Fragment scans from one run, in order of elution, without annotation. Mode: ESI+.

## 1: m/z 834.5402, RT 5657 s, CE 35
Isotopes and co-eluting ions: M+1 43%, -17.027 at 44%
243.1597 : 23, 261.2388 : 116, 262.1476 : 22, 313.3817 : 640, 317.1901 : 46, 335.3412 : 448, 353.1846 : 52, 451.2044 : 56, 465.0812 : 34, 487.1953 : 32, 525.4529 : 32, 539.3831 : 336, 543.4391 : 21, 561.2360 : 314, 573.5123 : 756, 590.5427 : 33, 591.2977 : 622, 607.8726 : 53, 657.4134 : 29, 681.8218 : 64, 693.5748 : 95, 745.3987 : 162, 774.9116 : 20, 776.6082 : 36, 781.4890 : 156, 799.5565 : 452, 816.7430 : 240, 817.3865 : 1000

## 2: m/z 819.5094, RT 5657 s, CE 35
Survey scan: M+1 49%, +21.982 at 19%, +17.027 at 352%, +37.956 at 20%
239.2192 : 33, 243.1768 : 52, 261.1794 : 115, 262.2354 : 38, 279.1116 : 45, 313.3114 : 267, 335.2225 : 131, 353.3329 : 53, 467.2614 : 37, 509.2251 : 40, 541.2659 : 310, 550.8098 : 30, 563.3349 : 209, 573.4515 : 344, 591.4409 : 1000, 593.6019 : 36, 665.0125 : 30, 681.7537 : 31, 699.4836 : 36, 721.3525 : 37, 729.9829 : 48, 747.3709 : 115, 764.9574 : 66, 765.5886 : 96, 783.3727 : 164, 784.2266 : 36, 801.3101 : 344, 802.2335 : 168

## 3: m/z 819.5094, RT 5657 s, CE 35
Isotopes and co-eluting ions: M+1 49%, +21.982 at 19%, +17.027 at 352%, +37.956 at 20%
262.0257 : 40, 297.7323 : 39, 313.3796 : 221, 314.2763 : 114, 335.3920 : 103, 454.2264 : 83, 541.1898 : 139, 542.3718 : 169, 563.5671 : 83, 564.1905 : 89, 573.8741 : 90, 574.5079 : 273, 578.4204 : 42, 581.6284 : 38, 591.3336 : 190, 592.4078 : 1000, 594.8058 : 49, 650.3224 : 34, 658.4080 : 55, 731.2043 : 44, 743.4095 : 34, 748.2016 : 39, 761.4066 : 584, 766.3698 : 50, 783.4733 : 42, 784.5263 : 100, 802.4053 : 581, 803.3169 : 168

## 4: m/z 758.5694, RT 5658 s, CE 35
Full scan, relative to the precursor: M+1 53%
311.0958 : 145, 327.0350 : 145, 363.3184 : 108, 409.6558 : 86, 415.3495 : 86, 459.7247 : 96, 463.4584 : 147, 469.3024 : 125, 478.3998 : 1000, 479.2387 : 109, 496.5317 : 537, 501.3610 : 211, 502.4691 : 728, 507.2473 : 150, 574.6111 : 183, 575.6629 : 184, 584.5118 : 119, 586.3867 : 145, 604.1389 : 99, 616.7865 : 125, 624.2698 : 136, 628.3051 : 107, 642.0941 : 108, 654.1434 : 134, 660.5726 : 107, 739.5604 : 156, 740.6767 : 167, 750.1393 : 168

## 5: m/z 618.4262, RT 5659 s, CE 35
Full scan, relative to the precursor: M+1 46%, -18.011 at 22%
197.0880 : 72, 209.1185 : 82, 221.0568 : 80, 224.7551 : 65, 232.7496 : 70, 245.1273 : 80, 247.2086 : 79, 255.1020 : 84, 273.2234 : 96, 283.2352 : 64, 285.2062 : 85, 287.2335 : 84, 291.1642 : 65, 299.1287 : 98, 359.3823 : 64, 383.3854 : 76, 399.3647 : 63, 414.4323 : 69, 432.4425 : 77, 490.3656 : 153, 498.5674 : 67, 524.4357 : 73, 560.4791 : 78, 564.4103 : 64, 567.4295 : 100, 582.3804 : 468, 599.7280 : 135, 600.5287 : 1000

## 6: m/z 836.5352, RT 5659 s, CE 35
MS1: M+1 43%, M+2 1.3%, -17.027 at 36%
261.9564 : 59, 313.3008 : 426, 314.3485 : 380, 318.2325 : 37, 334.6632 : 45, 335.3546 : 271, 336.3700 : 155, 355.3919 : 36, 453.3315 : 40, 540.3770 : 36, 541.3005 : 168, 542.3447 : 290, 563.3488 : 141, 564.2763 : 175, 573.7563 : 180, 574.6264 : 731, 576.4824 : 64, 591.8111 : 299, 592.5236 : 410, 609.2227 : 30, 616.5219 : 43, 628.6306 : 30, 748.4063 : 82, 766.6228 : 47, 784.3379 : 169, 802.3515 : 480, 819.6435 : 292, 820.2974 : 1000

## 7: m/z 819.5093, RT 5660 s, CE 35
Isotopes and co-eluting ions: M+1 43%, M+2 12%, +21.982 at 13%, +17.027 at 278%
260.9968 : 124, 317.3535 : 49, 335.2981 : 135, 439.1884 : 21, 471.2734 : 28, 508.9219 : 31, 517.4294 : 32, 541.2284 : 206, 563.2625 : 148, 573.4650 : 316, 580.2147 : 27, 589.4239 : 25, 591.3105 : 1000, 592.3478 : 39, 593.5513 : 35, 615.6052 : 49, 649.1567 : 43, 719.4319 : 22, 747.5330 : 59, 765.4413 : 94, 782.9441 : 26, 783.6254 : 63, 801.4057 : 627, 802.3206 : 82

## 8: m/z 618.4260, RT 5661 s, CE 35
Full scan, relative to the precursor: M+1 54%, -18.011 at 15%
207.1958 : 98, 221.0411 : 193, 225.0967 : 193, 235.2283 : 88, 255.1396 : 153, 273.2505 : 82, 275.2859 : 96, 285.2817 : 93, 286.3494 : 86, 287.2708 : 117, 347.8478 : 83, 361.2067 : 134, 365.2163 : 95, 383.3107 : 135, 414.4461 : 98, 427.2911 : 127, 429.4573 : 117, 431.4572 : 77, 432.4254 : 145, 476.4763 : 79, 490.4532 : 144, 542.2999 : 95, 549.4681 : 93, 564.6036 : 93, 576.4409 : 122, 582.3145 : 787, 599.5834 : 102, 600.3819 : 1000

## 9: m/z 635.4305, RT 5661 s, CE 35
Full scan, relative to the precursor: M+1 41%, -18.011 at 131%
206.9226 : 91, 261.2704 : 121, 309.3748 : 122, 323.3135 : 121, 354.9431 : 95, 380.7524 : 147, 389.0907 : 125, 391.4562 : 166, 402.4609 : 102, 405.4333 : 96, 420.4828 : 125, 447.3179 : 124, 496.5797 : 95, 503.1751 : 191, 506.4635 : 104, 523.2304 : 94, 535.6036 : 142, 537.4176 : 144, 547.2360 : 252, 557.6129 : 98, 573.5599 : 142, 575.4190 : 239, 586.3481 : 107, 593.3480 : 146, 598.8790 : 316, 599.5377 : 711, 602.5000 : 139, 617.2521 : 1000

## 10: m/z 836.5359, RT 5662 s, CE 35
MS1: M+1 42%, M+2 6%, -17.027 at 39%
262.2032 : 67, 313.2963 : 438, 314.3420 : 264, 335.2566 : 262, 336.2832 : 180, 467.2649 : 45, 468.2456 : 45, 540.5259 : 42, 541.3206 : 187, 542.2397 : 272, 563.2715 : 194, 564.2646 : 178, 573.5023 : 204, 574.5226 : 1000, 576.4229 : 69, 591.7476 : 436, 592.4501 : 579, 609.3001 : 33, 616.8588 : 44, 748.4083 : 129, 766.4485 : 98, 777.6321 : 38, 783.8756 : 43, 784.6588 : 132, 802.2885 : 539, 802.8991 : 51, 819.4369 : 166, 820.3851 : 984

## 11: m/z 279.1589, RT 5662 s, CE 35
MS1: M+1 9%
95.0306 : 31, 107.0348 : 21, 145.1255 : 21, 148.8768 : 865, 204.1686 : 209, 204.8229 : 1000, 221.1919 : 41, 222.8535 : 73, 233.2224 : 22, 235.2613 : 28, 243.2195 : 41, 251.0499 : 34, 261.1309 : 117

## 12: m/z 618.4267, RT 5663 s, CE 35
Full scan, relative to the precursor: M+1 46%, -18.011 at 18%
209.0909 : 45, 225.2001 : 125, 233.1397 : 85, 270.0656 : 48, 273.1175 : 70, 285.2814 : 83, 287.0333 : 57, 296.1966 : 48, 322.2881 : 50, 325.2713 : 68, 332.3334 : 66, 334.3386 : 60, 335.3072 : 53, 349.2316 : 56, 361.3158 : 63, 374.9655 : 52, 378.4553 : 62, 383.3265 : 52, 399.1659 : 55, 414.3434 : 66, 432.4956 : 175, 475.6972 : 45, 490.2192 : 138, 560.5136 : 129, 564.4935 : 79, 567.6046 : 64, 582.2884 : 620, 600.3853 : 1000

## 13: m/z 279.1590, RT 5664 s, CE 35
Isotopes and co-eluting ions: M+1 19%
148.9656 : 752, 193.0032 : 24, 204.1025 : 147, 204.7609 : 1000, 221.1606 : 31, 223.0665 : 57, 250.2994 : 27, 261.1662 : 92

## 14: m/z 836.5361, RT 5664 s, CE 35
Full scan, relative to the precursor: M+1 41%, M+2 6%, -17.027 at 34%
261.2599 : 94, 262.2608 : 45, 313.2272 : 289, 314.2702 : 284, 317.3586 : 31, 331.9937 : 29, 335.3186 : 145, 336.3701 : 187, 539.3945 : 44, 541.1185 : 134, 542.1555 : 198, 563.3547 : 131, 564.4274 : 180, 573.4755 : 135, 574.5732 : 650, 576.0221 : 26, 576.6350 : 27, 591.3155 : 154, 592.3781 : 587, 609.1905 : 45, 653.5922 : 25, 748.0544 : 27, 748.6874 : 28, 766.4201 : 69, 784.4441 : 203, 802.3691 : 516, 819.5277 : 76, 820.2449 : 1000

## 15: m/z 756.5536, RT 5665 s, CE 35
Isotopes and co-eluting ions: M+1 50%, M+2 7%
297.1602 : 147, 299.3036 : 227, 313.7262 : 111, 335.2859 : 281, 341.3535 : 134, 351.0179 : 103, 363.2769 : 135, 374.3198 : 104, 478.5583 : 482, 494.1911 : 184, 496.3260 : 1000, 500.4466 : 462, 513.3873 : 141, 534.4046 : 91, 559.2580 : 521, 573.4041 : 120, 575.0876 : 94, 576.3033 : 95, 577.3143 : 311, 615.4822 : 103, 643.5186 : 462, 644.6548 : 255, 666.5518 : 104, 673.7886 : 94, 675.2322 : 127, 691.2171 : 115, 693.3190 : 252, 727.5016 : 117

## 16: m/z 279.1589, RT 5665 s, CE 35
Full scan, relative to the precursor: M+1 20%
149.0205 : 722, 202.9990 : 25, 203.9055 : 33, 204.8134 : 1000, 221.2233 : 52, 223.0946 : 80, 237.1377 : 22, 251.0636 : 20, 261.0879 : 103

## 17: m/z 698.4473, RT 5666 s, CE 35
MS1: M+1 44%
307.2895 : 43, 409.4597 : 34, 483.2867 : 62, 501.3601 : 1000, 599.5325 : 100, 600.5309 : 41, 645.4643 : 382, 663.3166 : 116, 680.5045 : 31, 681.4704 : 26

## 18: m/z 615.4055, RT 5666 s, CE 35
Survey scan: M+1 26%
206.9925 : 33, 221.1775 : 57, 223.1003 : 71, 233.2712 : 47, 235.1934 : 31, 237.2238 : 37, 247.1156 : 36, 261.2451 : 72, 305.2302 : 42, 313.2819 : 47, 321.2023 : 31, 331.3474 : 53, 345.2064 : 31, 347.2543 : 38, 355.2809 : 58, 377.3357 : 96, 389.3167 : 62, 391.3951 : 78, 395.0797 : 59, 431.3266 : 245, 498.3692 : 40, 511.3398 : 34, 515.4690 : 37, 523.4169 : 41, 543.3268 : 30, 559.4595 : 110, 581.2285 : 87, 599.4500 : 1000

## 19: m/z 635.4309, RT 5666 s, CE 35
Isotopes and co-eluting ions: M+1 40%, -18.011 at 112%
207.2248 : 118, 231.1017 : 123, 295.2336 : 113, 309.3843 : 192, 313.0621 : 164, 321.1766 : 142, 331.3452 : 171, 336.9095 : 229, 338.2840 : 108, 352.1208 : 106, 387.2195 : 125, 403.1205 : 145, 445.2435 : 112, 476.3393 : 148, 479.2151 : 168, 503.9863 : 100, 531.4572 : 198, 537.5734 : 104, 545.3803 : 141, 575.4791 : 279, 577.6439 : 102, 579.2272 : 199, 581.3427 : 112, 589.4506 : 106, 590.5268 : 130, 617.3735 : 1000, 618.5093 : 405, 621.8547 : 164

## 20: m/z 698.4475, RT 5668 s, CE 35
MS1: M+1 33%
307.2793 : 35, 409.4111 : 21, 483.4056 : 55, 501.3278 : 1000, 599.4612 : 89, 600.4442 : 47, 627.4498 : 30, 644.8259 : 44, 645.4524 : 383, 662.5243 : 33, 663.2148 : 117, 679.2054 : 28, 680.8162 : 25

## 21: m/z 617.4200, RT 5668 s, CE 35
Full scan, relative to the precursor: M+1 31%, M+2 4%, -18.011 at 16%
221.0853 : 45, 223.2260 : 44, 233.1376 : 39, 261.2233 : 51, 263.1993 : 48, 271.3243 : 41, 299.0449 : 28, 303.3303 : 25, 325.3557 : 45, 337.1469 : 26, 339.2681 : 33, 355.1199 : 25, 364.2255 : 33, 365.3398 : 31, 377.4567 : 93, 389.1915 : 62, 391.3155 : 63, 431.3917 : 257, 443.3835 : 38, 449.4404 : 43, 499.3350 : 52, 511.3258 : 53, 523.6099 : 33, 541.4304 : 47, 559.4575 : 90, 575.4379 : 59, 581.4865 : 118, 599.3404 : 1000

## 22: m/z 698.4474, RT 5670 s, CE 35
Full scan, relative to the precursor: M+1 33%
307.1315 : 41, 409.4927 : 25, 483.4465 : 51, 501.4593 : 1000, 599.5610 : 78, 600.6419 : 45, 609.3497 : 37, 627.3132 : 41, 645.4409 : 451, 662.9816 : 99

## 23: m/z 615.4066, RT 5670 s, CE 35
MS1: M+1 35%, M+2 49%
180.9658 : 37, 207.0447 : 27, 209.1501 : 40, 221.2109 : 52, 223.2084 : 29, 247.1985 : 48, 261.2582 : 30, 263.2359 : 44, 289.1512 : 32, 311.1127 : 56, 331.2429 : 31, 333.3517 : 36, 355.4321 : 30, 365.3971 : 59, 377.2588 : 43, 387.2596 : 33, 391.3757 : 117, 395.3354 : 30, 397.3310 : 27, 431.2979 : 183, 443.2937 : 35, 499.4371 : 48, 525.0016 : 32, 541.4911 : 31, 559.3784 : 105, 575.5290 : 37, 581.2862 : 64, 599.4324 : 1000

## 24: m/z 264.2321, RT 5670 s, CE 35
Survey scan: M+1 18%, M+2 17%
121.0288 : 28, 135.0037 : 35, 149.0908 : 83, 205.1047 : 1000, 246.1017 : 22, 249.1699 : 49

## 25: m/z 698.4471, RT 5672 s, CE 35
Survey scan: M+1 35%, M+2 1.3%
287.0584 : 33, 349.3387 : 29, 379.2456 : 21, 425.3022 : 25, 430.2569 : 24, 469.4280 : 27, 484.3063 : 59, 487.3234 : 42, 501.4217 : 254, 502.4681 : 1000, 509.2658 : 20, 517.1179 : 39, 528.2817 : 35, 539.4365 : 26, 561.6095 : 21, 595.3040 : 32, 600.4268 : 63, 601.5511 : 60, 613.2914 : 21, 628.3348 : 50, 645.7072 : 155, 646.4363 : 735, 664.3604 : 194, 681.0290 : 162, 681.7386 : 58

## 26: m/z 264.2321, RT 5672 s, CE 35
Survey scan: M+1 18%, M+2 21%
95.0933 : 30, 109.1046 : 23, 121.0775 : 41, 123.1405 : 31, 149.1474 : 24, 205.1523 : 1000, 246.1028 : 29, 249.1131 : 28

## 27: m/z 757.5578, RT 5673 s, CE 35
335.2740 : 236, 365.3420 : 140, 411.1822 : 137, 420.2676 : 146, 427.5250 : 95, 447.3130 : 191, 474.5422 : 209, 478.2509 : 182, 496.3460 : 509, 497.3486 : 430, 500.4506 : 1000, 501.2455 : 748, 546.4561 : 180, 548.7134 : 163, 555.4512 : 94, 569.6661 : 96, 575.8114 : 148, 578.0818 : 136, 579.0097 : 108, 595.2269 : 185, 613.6833 : 304, 645.5058 : 368, 667.7216 : 157, 671.3157 : 181, 675.7932 : 146, 683.3773 : 157, 699.7278 : 107, 740.5103 : 162

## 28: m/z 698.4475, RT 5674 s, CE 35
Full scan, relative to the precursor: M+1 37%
270.1816 : 24, 307.3278 : 43, 342.9088 : 27, 374.1609 : 28, 384.9033 : 34, 413.3459 : 43, 460.2844 : 38, 470.7888 : 28, 484.5555 : 81, 501.3934 : 155, 502.3700 : 1000, 507.3826 : 24, 565.4675 : 23, 574.5897 : 29, 597.4237 : 23, 600.6688 : 117, 601.5115 : 51, 625.3876 : 49, 628.4187 : 40, 639.4813 : 27, 641.6541 : 28, 645.0110 : 100, 646.4727 : 976, 662.6560 : 80, 663.4476 : 45, 664.3474 : 159, 680.8105 : 87, 681.5264 : 168

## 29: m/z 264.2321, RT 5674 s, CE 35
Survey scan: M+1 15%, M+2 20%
95.0118 : 21, 121.0524 : 40, 123.0818 : 29, 149.1520 : 27, 205.1308 : 1000, 246.1743 : 33

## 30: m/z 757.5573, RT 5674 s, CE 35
253.1853 : 372, 270.8410 : 386, 327.2894 : 292, 341.0056 : 407, 357.8685 : 756, 495.7709 : 281, 496.4153 : 847, 500.5270 : 312, 501.3538 : 576, 513.6226 : 496, 518.3749 : 662, 519.4927 : 421, 538.3260 : 317, 559.3569 : 708, 560.9084 : 731, 583.3619 : 399, 590.1883 : 564, 595.4252 : 664, 600.4458 : 476, 621.5921 : 356, 644.7148 : 1000, 645.6360 : 385, 687.0285 : 375, 690.2135 : 542, 695.5797 : 811, 721.4700 : 417, 725.3855 : 542, 739.5726 : 351

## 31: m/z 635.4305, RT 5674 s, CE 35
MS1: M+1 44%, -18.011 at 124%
239.9540 : 144, 247.0497 : 58, 268.0109 : 59, 271.2863 : 98, 290.9495 : 125, 293.0946 : 95, 309.2757 : 200, 311.1434 : 87, 331.1329 : 74, 353.2708 : 82, 393.2876 : 90, 411.2764 : 58, 413.4814 : 97, 447.2426 : 134, 476.8322 : 141, 521.3286 : 79, 535.4063 : 159, 547.6061 : 83, 549.5772 : 104, 575.6107 : 223, 579.1242 : 62, 583.2499 : 88, 591.3905 : 58, 599.4533 : 176, 603.3881 : 65, 616.4395 : 69, 617.4656 : 1000, 618.4289 : 179

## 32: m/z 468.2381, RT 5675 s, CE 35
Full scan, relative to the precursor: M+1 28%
154.9592 : 113, 163.0683 : 133, 184.9230 : 95, 192.9737 : 270, 194.0974 : 191, 229.2856 : 101, 238.9950 : 127, 269.1155 : 129, 271.7928 : 133, 283.3126 : 142, 286.0734 : 135, 289.1960 : 115, 291.8630 : 88, 300.0962 : 141, 305.3298 : 248, 308.2736 : 196, 312.1880 : 115, 359.3193 : 115, 389.3490 : 148, 390.0954 : 88, 393.4509 : 203, 419.4385 : 141, 425.4887 : 136, 432.3495 : 188, 439.1642 : 326, 449.1707 : 183, 450.3417 : 1000, 451.2619 : 182

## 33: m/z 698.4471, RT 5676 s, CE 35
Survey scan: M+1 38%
307.2810 : 54, 328.1710 : 35, 394.3091 : 35, 414.3951 : 60, 421.1958 : 49, 428.4093 : 33, 432.9565 : 34, 459.3992 : 35, 484.2042 : 113, 495.5510 : 42, 501.3591 : 354, 502.4077 : 999, 553.3797 : 69, 574.4567 : 45, 599.8467 : 49, 600.7969 : 114, 607.0007 : 31, 611.5234 : 52, 628.2912 : 73, 639.4373 : 63, 645.3234 : 214, 646.4080 : 1000, 662.7032 : 71, 663.6994 : 152, 664.3455 : 227, 665.3749 : 71, 680.4078 : 77, 681.3494 : 36

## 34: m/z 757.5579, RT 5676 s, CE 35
262.9327 : 329, 268.0084 : 423, 284.2845 : 183, 287.2014 : 448, 379.2122 : 218, 437.1778 : 219, 500.4099 : 886, 536.9125 : 197, 552.5032 : 388, 560.4836 : 197, 573.8575 : 419, 577.9214 : 263, 579.2435 : 289, 585.7665 : 1000, 589.1616 : 627, 602.5439 : 191, 633.3837 : 247, 637.4264 : 197, 645.3926 : 432, 653.1497 : 213, 661.3367 : 263, 669.6636 : 287, 699.6962 : 624, 712.4039 : 562, 722.6496 : 210, 725.5346 : 676, 738.9672 : 674, 739.6359 : 719

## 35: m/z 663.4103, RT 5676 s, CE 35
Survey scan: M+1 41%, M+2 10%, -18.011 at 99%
267.2812 : 77, 269.1949 : 50, 309.3292 : 69, 325.2822 : 51, 333.2046 : 70, 339.1634 : 100, 341.3962 : 96, 387.8940 : 49, 395.0555 : 46, 411.0944 : 105, 413.1580 : 39, 419.3306 : 44, 445.5004 : 48, 486.8152 : 64, 495.5093 : 53, 501.4464 : 480, 519.4456 : 85, 531.2700 : 66, 541.4358 : 41, 565.2297 : 44, 597.5058 : 44, 603.4823 : 87, 604.5002 : 44, 607.3882 : 250, 609.6443 : 69, 627.3337 : 289, 645.2424 : 1000, 645.8715 : 68

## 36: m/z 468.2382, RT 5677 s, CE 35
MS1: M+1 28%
176.9948 : 113, 216.0437 : 260, 245.2809 : 131, 255.2439 : 112, 265.3298 : 72, 271.2336 : 1000, 280.2970 : 90, 282.1546 : 71, 283.3156 : 101, 285.0107 : 121, 299.1886 : 121, 322.0941 : 101, 365.1395 : 189, 377.2717 : 304, 409.1887 : 101, 419.0085 : 142, 424.3610 : 139, 427.1732 : 605, 432.3420 : 121, 436.4420 : 111, 440.6909 : 190, 449.3216 : 835, 450.4228 : 873

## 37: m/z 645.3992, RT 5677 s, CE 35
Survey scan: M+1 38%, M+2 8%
223.0763 : 51, 232.7413 : 57, 239.1328 : 87, 267.1547 : 124, 269.2780 : 230, 295.2827 : 54, 305.2995 : 145, 323.2722 : 178, 339.2018 : 132, 341.3325 : 251, 347.1909 : 51, 359.2424 : 239, 373.2650 : 68, 377.2830 : 129, 395.3245 : 173, 397.3785 : 86, 399.4368 : 55, 415.2648 : 236, 433.1800 : 360, 501.3682 : 74, 541.5449 : 52, 567.4365 : 58, 571.4230 : 82, 585.1838 : 52, 591.4299 : 135, 597.4832 : 67, 609.4655 : 549, 627.3626 : 1000

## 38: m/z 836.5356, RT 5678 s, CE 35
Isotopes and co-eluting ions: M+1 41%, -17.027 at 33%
243.2568 : 25, 261.2391 : 92, 313.3331 : 612, 314.3785 : 24, 317.2856 : 38, 335.3383 : 398, 353.3026 : 31, 467.1899 : 25, 489.2787 : 26, 517.3531 : 25, 539.3235 : 39, 540.6524 : 78, 541.2683 : 304, 563.2078 : 328, 573.4145 : 817, 574.4803 : 64, 575.5804 : 77, 591.2839 : 839, 592.4597 : 45, 593.4473 : 63, 615.5986 : 24, 681.4111 : 23, 747.3281 : 72, 765.6750 : 66, 783.3972 : 177, 801.3531 : 421, 818.5544 : 193, 819.3434 : 1000

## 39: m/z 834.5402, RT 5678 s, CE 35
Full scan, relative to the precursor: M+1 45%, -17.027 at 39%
261.2684 : 65, 313.2436 : 397, 317.3165 : 64, 335.3589 : 291, 353.3831 : 35, 369.2217 : 26, 465.1401 : 57, 521.4665 : 28, 539.3813 : 203, 543.0168 : 32, 561.2437 : 178, 573.4385 : 663, 590.7134 : 29, 591.3632 : 745, 608.2668 : 52, 665.7626 : 26, 693.4752 : 29, 745.4017 : 37, 763.3952 : 59, 781.4326 : 208, 798.9075 : 64, 799.5299 : 334, 817.2557 : 1000

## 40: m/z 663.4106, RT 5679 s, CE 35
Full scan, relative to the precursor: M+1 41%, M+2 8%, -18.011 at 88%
213.1585 : 52, 263.2491 : 59, 267.0995 : 164, 309.3266 : 54, 333.3339 : 108, 337.0460 : 66, 341.2623 : 105, 345.2897 : 48, 397.4127 : 60, 403.4616 : 52, 409.2691 : 61, 411.4239 : 74, 433.1040 : 91, 451.4394 : 81, 471.2830 : 74, 487.4055 : 88, 499.3610 : 61, 501.3816 : 420, 503.2974 : 76, 519.3243 : 98, 545.3854 : 49, 579.3524 : 54, 589.2881 : 90, 591.5215 : 67, 607.1031 : 57, 609.3802 : 189, 627.3159 : 220, 645.4077 : 1000

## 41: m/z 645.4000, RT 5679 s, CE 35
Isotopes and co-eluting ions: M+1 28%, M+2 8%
195.1290 : 69, 223.2350 : 62, 249.0778 : 82, 263.1845 : 108, 267.2250 : 71, 269.2785 : 229, 281.2386 : 73, 287.0777 : 69, 291.2916 : 72, 305.2631 : 134, 307.2683 : 116, 323.2081 : 145, 339.1926 : 122, 341.2350 : 268, 359.2280 : 211, 395.2151 : 240, 397.3221 : 106, 399.2919 : 70, 415.2769 : 274, 417.3346 : 82, 433.3475 : 371, 501.5184 : 97, 541.5532 : 85, 571.3555 : 118, 585.2663 : 61, 591.4235 : 191, 609.4600 : 534, 627.4850 : 1000

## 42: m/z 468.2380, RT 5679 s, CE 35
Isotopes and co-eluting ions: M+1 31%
135.0522 : 137, 166.0952 : 93, 203.0525 : 92, 217.1160 : 59, 233.0291 : 157, 240.1643 : 219, 254.3142 : 83, 270.2754 : 83, 271.0010 : 265, 283.0117 : 69, 293.2642 : 77, 297.1972 : 146, 305.2897 : 49, 317.0345 : 99, 319.3972 : 115, 333.2110 : 169, 383.7177 : 69, 385.0971 : 69, 391.3629 : 77, 394.4275 : 39, 397.9771 : 59, 408.4495 : 215, 413.4073 : 190, 425.0912 : 54, 437.1853 : 64, 450.7325 : 1000, 451.4677 : 143

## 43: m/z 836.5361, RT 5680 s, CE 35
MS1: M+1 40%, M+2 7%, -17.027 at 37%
243.2382 : 32, 261.2594 : 119, 262.2043 : 63, 313.3180 : 673, 314.2649 : 38, 317.3265 : 50, 331.0594 : 38, 335.3542 : 421, 353.3400 : 48, 467.1708 : 77, 499.5201 : 37, 539.3693 : 69, 540.4934 : 44, 541.2917 : 417, 563.3356 : 331, 573.4934 : 1000, 574.5754 : 44, 575.6711 : 105, 591.2693 : 878, 592.3845 : 71, 593.4523 : 62, 608.1375 : 77, 747.4877 : 76, 765.0983 : 82, 783.4191 : 232, 801.4130 : 535, 818.4373 : 141, 819.2100 : 876

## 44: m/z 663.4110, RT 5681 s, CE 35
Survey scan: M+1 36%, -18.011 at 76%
213.0899 : 48, 215.2205 : 53, 267.2375 : 43, 269.1066 : 71, 309.2133 : 67, 313.2083 : 41, 323.1682 : 48, 341.2704 : 69, 357.8735 : 35, 359.2365 : 52, 379.2800 : 36, 411.2858 : 70, 431.2568 : 38, 433.2371 : 78, 435.2087 : 41, 471.2653 : 73, 499.4907 : 36, 501.4428 : 345, 503.4294 : 73, 517.2998 : 45, 519.3121 : 193, 543.4875 : 59, 585.5901 : 38, 599.5632 : 38, 607.4032 : 69, 609.3775 : 85, 627.4558 : 311, 645.3306 : 1000

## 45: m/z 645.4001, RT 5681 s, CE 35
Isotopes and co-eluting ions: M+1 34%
195.0786 : 70, 211.1068 : 94, 213.0961 : 86, 227.1246 : 84, 269.2025 : 252, 273.3143 : 76, 287.2470 : 117, 303.1824 : 64, 305.2227 : 115, 307.3801 : 77, 323.2085 : 192, 339.2899 : 66, 341.1954 : 314, 359.2521 : 222, 377.2849 : 60, 395.3293 : 177, 415.2583 : 244, 433.2344 : 476, 499.5728 : 69, 501.3265 : 129, 541.4299 : 94, 553.4089 : 84, 571.3449 : 81, 585.4048 : 117, 591.3298 : 109, 597.3012 : 78, 609.4714 : 554, 627.4207 : 1000

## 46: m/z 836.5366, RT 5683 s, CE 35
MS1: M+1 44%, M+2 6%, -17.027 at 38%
243.2760 : 35, 261.3141 : 73, 262.1481 : 46, 313.3074 : 595, 314.1824 : 29, 317.2735 : 50, 335.2574 : 353, 353.3851 : 33, 467.1729 : 74, 471.3942 : 48, 517.5128 : 36, 541.2646 : 381, 563.2046 : 277, 573.3950 : 778, 574.4951 : 64, 575.4949 : 69, 591.2609 : 728, 592.4134 : 33, 593.4999 : 25, 681.6176 : 49, 747.5770 : 34, 765.4572 : 38, 783.1230 : 52, 783.7340 : 80, 800.8322 : 41, 801.5020 : 437, 818.4893 : 147, 819.3625 : 1000

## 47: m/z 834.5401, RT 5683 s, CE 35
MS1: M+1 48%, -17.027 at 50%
243.1869 : 34, 261.2049 : 109, 313.2905 : 522, 317.2878 : 121, 331.1092 : 26, 335.3043 : 387, 353.2991 : 31, 357.1523 : 22, 433.5078 : 22, 443.4782 : 20, 460.0471 : 20, 464.9918 : 59, 487.4542 : 31, 539.2449 : 444, 561.3757 : 326, 573.4625 : 893, 591.3366 : 693, 605.4961 : 31, 608.4787 : 23, 681.3605 : 57, 693.4179 : 75, 745.1845 : 76, 763.3625 : 72, 781.5191 : 203, 799.5193 : 486, 816.6653 : 208, 817.3080 : 1000

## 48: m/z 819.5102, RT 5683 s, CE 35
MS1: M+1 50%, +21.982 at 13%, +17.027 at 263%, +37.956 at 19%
261.3013 : 70, 313.3333 : 258, 317.3439 : 65, 335.2518 : 202, 341.2886 : 34, 351.3535 : 29, 353.3027 : 27, 467.1280 : 56, 471.3069 : 49, 509.3315 : 33, 541.3892 : 252, 545.4310 : 23, 563.0394 : 163, 563.7361 : 34, 573.5839 : 329, 580.4235 : 28, 581.4916 : 24, 591.3222 : 1000, 592.9694 : 64, 593.5787 : 37, 615.5620 : 55, 645.3831 : 24, 681.6326 : 31, 729.5440 : 40, 747.3132 : 130, 765.2903 : 92, 783.3456 : 132, 801.4350 : 551

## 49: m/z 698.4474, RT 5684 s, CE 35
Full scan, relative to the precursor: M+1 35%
283.2081 : 213, 327.1931 : 90, 336.2787 : 211, 341.3567 : 97, 374.1642 : 246, 396.3708 : 140, 400.2126 : 129, 430.5200 : 115, 463.0399 : 141, 473.5181 : 111, 498.4493 : 121, 500.9259 : 183, 503.5065 : 585, 514.1170 : 177, 543.7668 : 170, 567.1270 : 90, 568.5942 : 264, 577.5958 : 98, 605.0323 : 237, 619.4202 : 110, 629.5568 : 321, 640.6391 : 285, 646.7018 : 96, 647.3963 : 1000, 665.0015 : 172, 681.3527 : 135, 682.5597 : 135, 683.3826 : 369

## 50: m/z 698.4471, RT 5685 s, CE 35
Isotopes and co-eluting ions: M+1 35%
239.1913 : 167, 325.3759 : 198, 328.9266 : 225, 369.0335 : 191, 376.1487 : 347, 390.4266 : 213, 412.3363 : 322, 433.0417 : 282, 449.3506 : 321, 469.2910 : 203, 476.3528 : 189, 485.5589 : 155, 501.3677 : 833, 502.5341 : 191, 503.4825 : 1000, 535.5384 : 308, 536.6917 : 428, 587.3523 : 180, 617.1989 : 248, 626.2466 : 167, 627.6998 : 618, 645.3523 : 251, 646.6662 : 192, 647.5521 : 143, 665.1132 : 672, 667.4165 : 437, 682.5494 : 488, 683.2433 : 591

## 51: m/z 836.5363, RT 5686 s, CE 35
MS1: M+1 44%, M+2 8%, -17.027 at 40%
313.3191 : 327, 314.2723 : 277, 335.2736 : 256, 336.3511 : 166, 467.0778 : 46, 468.0388 : 66, 528.0824 : 46, 541.3654 : 197, 542.3073 : 214, 563.3813 : 122, 564.3649 : 256, 573.4854 : 141, 574.5229 : 815, 576.6802 : 34, 590.5866 : 49, 591.5073 : 189, 592.4185 : 711, 616.5376 : 45, 666.7033 : 41, 682.6015 : 58, 739.2186 : 32, 748.5603 : 118, 766.3249 : 54, 784.2691 : 133, 801.9075 : 91, 802.5197 : 375, 819.5505 : 195, 820.3470 : 1000

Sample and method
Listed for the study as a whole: Petroselinum crispum, blank sample
Mass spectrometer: LTQ-FT (Thermo Fisher Scientific)
Sample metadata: treatment: greenhouse grown, 34S labeled; tissue: shoot; cultivar: Paramount
Project: LC-MS analysis of parsley
